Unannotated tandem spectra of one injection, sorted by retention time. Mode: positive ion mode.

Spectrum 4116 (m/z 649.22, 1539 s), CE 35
Strong	284.45	325.18	326.50	342.81	347.39	380.10	388.26	396.20	409.23	412.15	431.35	441.19	446.21	458.97	472.39	475.26	486.81	501.63	502.37	515.71	516.91	518.63	526.25	538.19	582.46	630.89	631.91	632.64

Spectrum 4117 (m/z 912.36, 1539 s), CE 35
Strong	285.00	287.22	325.18	326.66	364.82	456.73	474.77	478.08	481.14	516.33	516.94	619.37	646.81	648.97	655.28	670.19	685.17	732.23	740.50	749.26	759.94	780.28	781.30	894.50
Weak	294.17	367.06	495.11	761.21

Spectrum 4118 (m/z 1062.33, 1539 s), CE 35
Strong	501.62	779.44	810.89	929.32	930.26	947.78

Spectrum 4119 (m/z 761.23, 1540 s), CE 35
Strong	304.87	358.10	370.31	388.38	407.75	469.26	497.13	519.33	560.73	572.84	574.85	597.85	628.28	642.24	693.69	697.32	698.53	713.45	740.15	740.88	741.85	742.49	743.38	744.56
Weak	346.26	431.86	438.81	724.49

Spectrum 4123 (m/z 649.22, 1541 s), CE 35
Strong	285.09	288.89	307.10	325.10	326.96	365.14	418.20	446.23	454.97	457.19	458.82	462.35	486.79	516.31	518.99	520.30	526.61	537.79	554.81	573.33	575.92	582.00	585.24	597.01	604.24	623.84	630.53	631.26

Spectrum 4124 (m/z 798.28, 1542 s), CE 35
Strong	265.78	361.27	364.77	370.11	387.01	459.44	475.63	496.30	496.98	554.42	572.15	609.41	619.24	628.55	637.74	658.25	667.07	673.20	695.22	700.67	714.36	719.24	723.18	723.85	733.08	778.70	780.91	789.92

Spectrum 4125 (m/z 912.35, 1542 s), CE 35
Strong	264.14	270.34	306.77	325.10	326.71	364.88	398.14	438.88	440.43	493.56	496.65	514.25	516.55	535.30	630.92	648.87	661.15	763.00	807.47	829.99	848.40	853.03	894.32
Weak	256.97	342.50	400.94	458.77	723.98

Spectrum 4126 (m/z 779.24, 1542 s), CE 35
Strong	255.04	265.79	268.83	306.88	307.97	364.85	383.17	455.50	493.09	495.44	505.15	541.36	549.36	569.13	575.63	632.12	650.36	664.26	668.24	706.99	725.18	760.25
Weak	255.93	438.47	460.51	531.29	628.17	761.43

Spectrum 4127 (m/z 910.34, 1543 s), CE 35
Strong	254.94	264.77	305.81	322.80	360.93	364.94	396.90	418.40	438.66	479.97	496.88	628.23	657.71	742.28	747.73	756.74	759.53	778.09	790.31	804.56	877.11	892.03
Weak	306.57	382.68	437.02	520.38	628.96	805.25

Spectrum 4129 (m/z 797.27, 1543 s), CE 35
Strong	236.28	265.68	324.92	341.17	347.26	364.50	365.32	389.19	406.80	438.34	464.46	518.99	520.49	521.69	526.31	572.01	629.61	646.66	663.52	668.47	705.33	706.15	730.78	733.48	734.63	761.25	778.36	779.39

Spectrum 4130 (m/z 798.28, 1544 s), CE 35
Strong	409.23	410.03	477.28	561.27	562.12	571.11	571.77	582.09	637.03	638.23	648.78	695.28	700.40	715.21	724.25	780.85
Weak	471.18	620.11	733.00	763.01

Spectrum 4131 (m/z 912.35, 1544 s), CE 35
Strong	285.06	307.12	322.51	326.88	344.87	347.01	365.06	416.67	441.09	458.20	458.96	460.64	475.16	497.61	516.44	517.09	629.09	631.28	648.82	763.04	894.71
Weak	291.25	325.16	439.44	539.40	572.74	760.49	761.99

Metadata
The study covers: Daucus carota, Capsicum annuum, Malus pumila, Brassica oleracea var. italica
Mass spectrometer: LTQ-FT (Thermo Fisher Scientific)
This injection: organism: Brassica oleracea var. italica; isolate: KDRI2022_SE62_KP002; tissue: stalk and floret
Study: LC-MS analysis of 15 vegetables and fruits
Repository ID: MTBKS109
